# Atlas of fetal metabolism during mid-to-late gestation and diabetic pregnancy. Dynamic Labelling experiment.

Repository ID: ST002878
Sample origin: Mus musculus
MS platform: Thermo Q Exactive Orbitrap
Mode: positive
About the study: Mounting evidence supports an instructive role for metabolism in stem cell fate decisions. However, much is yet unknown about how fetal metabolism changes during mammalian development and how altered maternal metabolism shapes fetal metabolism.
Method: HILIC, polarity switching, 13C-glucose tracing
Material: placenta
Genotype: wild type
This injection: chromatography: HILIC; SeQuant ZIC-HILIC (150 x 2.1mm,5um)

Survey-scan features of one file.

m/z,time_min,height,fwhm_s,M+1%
375.188,18.05,3.2e3,41,-
256.058,18.11,7.2e3,310,-
132.102,18.11,3.9e3,150,-
99.044,18.11,3.5e3,77,-
131.162,18.11,3.4e3,17,-
261.159,18.16,3.3e3,94,-
571.950,18.16,2.9e3,27,-
112.075,18.22,6.0e3,24,-
87.056,18.22,3.3e3,68,-
317.191,18.22,3.0e3,34,-
141.066,18.28,4.5e3,164,-
283.174,18.28,2.7e3,17,-
126.055,18.33,4.0e3,51,-
278.941,18.33,3.6e3,34,-
116.107,18.33,3.5e3,68,-
177.127,18.39,4.3e3,180,-
200.938,18.39,3.5e3,105,-
186.149,18.39,3.3e3,27,-
360.902,18.39,3.2e3,40,-
119.040,18.44,4.0e4,133,-
271.143,18.44,9.8e3,37,-
112.076,18.44,7.2e3,50,-
130.050,18.44,4.5e3,406,-
90.055,18.44,3.7e3,147,-
151.086,18.44,3.1e3,27,-
129.091,18.44,2.9e3,30,-
197.117,18.50,3.0e3,50,-
488.809,18.50,3.0e3,50,-
109.101,18.55,4.7e4,30,-
184.889,18.55,5.0e3,84,-
117.091,18.55,3.6e3,67,-
299.956,18.55,3.4e3,33,-
113.109,18.55,3.2e3,33,-
199.997,18.55,3.0e3,37,-
157.122,18.61,4.1e3,106,-
152.107,18.61,3.3e3,67,-
206.943,18.61,3.0e3,43,-
93.070,18.61,2.8e3,27,-
122.081,18.66,1.2e4,425,-
218.936,18.66,4.5e3,251,-
542.814,18.66,4.2e3,146,-
566.785,18.66,2.5e3,20,-
212.081,18.72,1.5e4,43,-
379.873,18.72,3.8e3,73,-
131.081,18.72,3.3e3,33,-
423.863,18.72,3.0e3,37,-
460.822,18.78,9.9e3,255,-
206.089,18.78,4.4e3,101,-
593.933,18.78,3.3e3,30,-
144.927,18.83,6.4e4,69,-
360.863,18.83,1.5e4,382,-
344.887,18.83,5.6e3,145,-
83.086,18.83,3.4e3,50,-
139.029,18.83,3.2e3,26,-
100.087,18.83,3.1e3,80,-
631.917,18.83,3.1e3,27,-
394.889,18.83,2.9e3,27,-
109.101,18.89,5.2e4,66,-
378.874,18.89,2.0e4,382,-
189.179,18.89,1.1e4,73,-
136.087,18.89,4.0e3,33,-
144.138,18.89,3.9e3,131,-
81.026,18.89,3.8e3,47,-
199.096,18.89,3.0e3,17,-
240.122,18.89,3.0e3,30,-
88.076,18.94,9.9e4,23,-
232.165,18.94,4.6e3,53,-
371.023,18.94,3.6e3,63,-
550.810,18.94,3.5e3,30,-
190.182,19.00,4.9e3,73,-
440.837,19.00,3.8e3,36,-
376.837,19.00,3.3e3,101,-
212.117,19.05,4.2e3,40,-
139.123,19.05,3.6e3,26,-
112.109,19.05,3.5e3,60,-
317.191,19.05,2.7e3,46,-
120.026,19.05,2.6e3,27,-
445.119,19.11,3.5e3,33,-
438.840,19.16,2.1e4,378,-
308.217,19.16,1.2e4,76,-
112.116,19.16,5.1e3,96,-
404.857,19.16,3.3e3,26,-
155.118,19.16,3.3e3,33,-
164.920,19.16,3.1e3,50,-
244.190,19.16,3.1e3,13,-
153.066,19.16,2.8e3,36,-
202.068,19.22,1.5e4,375,-
297.925,19.22,9.3e3,369,-
314.237,19.22,4.4e3,50,-
126.055,19.22,3.8e3,46,-
594.806,19.22,3.5e3,46,-
326.881,19.22,3.4e3,36,-
187.096,19.22,3.2e3,50,-
291.169,19.22,3.0e3,27,-
183.138,19.27,3.4e3,43,-
377.933,19.27,3.2e3,30,-
194.137,19.27,2.9e3,50,-
206.067,19.32,4.6e3,227,-
163.039,19.32,4.1e3,226,-
368.894,19.32,3.9e3,23,-
438.883,19.38,4.3e3,36,-
317.933,19.38,4.0e3,50,-
275.923,19.38,3.5e3,33,-
185.117,19.38,3.5e3,134,-
203.107,19.38,3.4e3,26,-
213.094,19.44,2.8e4,20,-
496.869,19.44,6.6e3,172,-
334.960,19.44,4.8e3,46,-
198.079,19.44,4.7e3,342,-
396.915,19.44,4.4e3,110,-
354.918,19.44,4.2e3,63,-
137.071,19.44,3.8e3,50,-
171.102,19.44,3.8e3,66,-
126.055,19.44,3.7e3,23,-
113.109,19.44,3.0e3,53,-
168.102,19.44,2.9e3,93,-
159.076,19.44,2.8e3,17,-
452.880,19.49,2.1e4,323,-
454.870,19.49,5.6e3,80,-
418.892,19.49,5.0e3,256,-
188.128,19.49,5.0e3,340,-
431.890,19.49,3.8e3,33,-
165.091,19.49,2.7e3,23,-
240.170,19.55,3.8e3,165,-
277.179,19.55,2.8e3,17,-
212.071,19.61,4.2e3,53,-
471.882,19.61,3.9e3,33,-
278.902,19.66,5.7e3,280,-
227.102,19.66,4.8e3,252,-
197.153,19.66,3.9e3,212,-
482.846,19.66,3.5e3,17,-
375.188,19.66,3.5e3,30,-
370.185,19.66,3.0e3,63,-
181.086,19.66,2.7e3,40,-
234.089,19.71,6.9e3,197,-
612.817,19.71,6.3e3,263,-
476.837,19.71,4.7e3,213,-
298.959,19.71,4.0e3,27,-
156.990,19.71,3.7e3,204,-
88.022,19.71,3.1e3,30,-
168.065,19.71,3.0e3,40,-
290.883,19.77,3.8e3,36,-
316.912,19.77,3.4e3,47,-
93.070,19.77,3.2e3,36,-
153.066,19.77,3.2e3,36,-
200.184,19.77,3.1e3,33,-
400.882,19.82,1.2e4,347,-
534.840,19.82,4.2e3,69,-
294.056,19.82,4.0e3,30,-
439.840,19.88,5.4e3,331,-
344.887,19.88,4.9e3,53,-
340.915,19.88,4.6e3,253,-
237.076,19.88,4.4e3,63,-
278.915,19.93,7.5e3,365,-
81.026,19.93,4.8e3,213,-
422.838,19.93,4.2e3,43,-
206.089,19.93,3.7e3,69,-
296.925,19.99,7.8e4,382,-
144.927,19.99,5.3e4,190,-
379.899,19.99,4.2e3,23,-
155.118,19.99,3.4e3,115,-
92.071,19.99,3.4e3,27,-
275.956,19.99,2.7e3,17,-
544.804,20.04,3.8e3,30,-
300.909,20.04,3.8e3,49,-
156.138,20.04,3.5e3,30,-
356.891,20.10,4.9e3,331,-
240.171,20.10,3.8e3,40,-
690.795,20.15,8.6e3,287,-
137.025,20.15,4.1e3,43,-
262.143,20.15,3.9e3,76,-
440.874,20.15,3.6e3,49,-
102.128,20.21,3.6e3,164,-
461.137,20.27,3.4e3,141,-
209.154,20.27,3.3e3,39,-
203.052,20.32,4.9e3,358,-
152.107,20.32,4.1e3,92,-
137.071,20.32,3.3e3,62,-
317.933,20.37,4.4e3,56,-
181.097,20.37,2.9e3,43,-
88.076,20.48,9.6e4,69,-
209.069,20.48,1.8e4,197,-
182.085,20.48,9.4e3,266,-
112.076,20.48,8.0e3,69,-
298.959,20.48,4.5e3,144,-
379.899,20.48,4.3e3,154,-
216.095,20.48,3.9e3,86,-
126.055,20.48,3.7e3,36,-
109.101,20.54,4.7e4,108,-
410.017,20.54,4.6e3,39,-
263.082,20.54,4.2e3,128,-
138.091,20.54,4.1e3,301,-
259.964,20.54,3.7e3,36,-
291.170,20.54,3.6e3,59,-
168.102,20.54,3.1e3,49,-
493.864,20.54,2.8e3,29,-
438.854,20.54,2.6e3,20,-
162.076,20.59,5.7e3,396,-
454.871,20.59,5.2e3,157,-
573.819,20.59,4.8e3,23,-
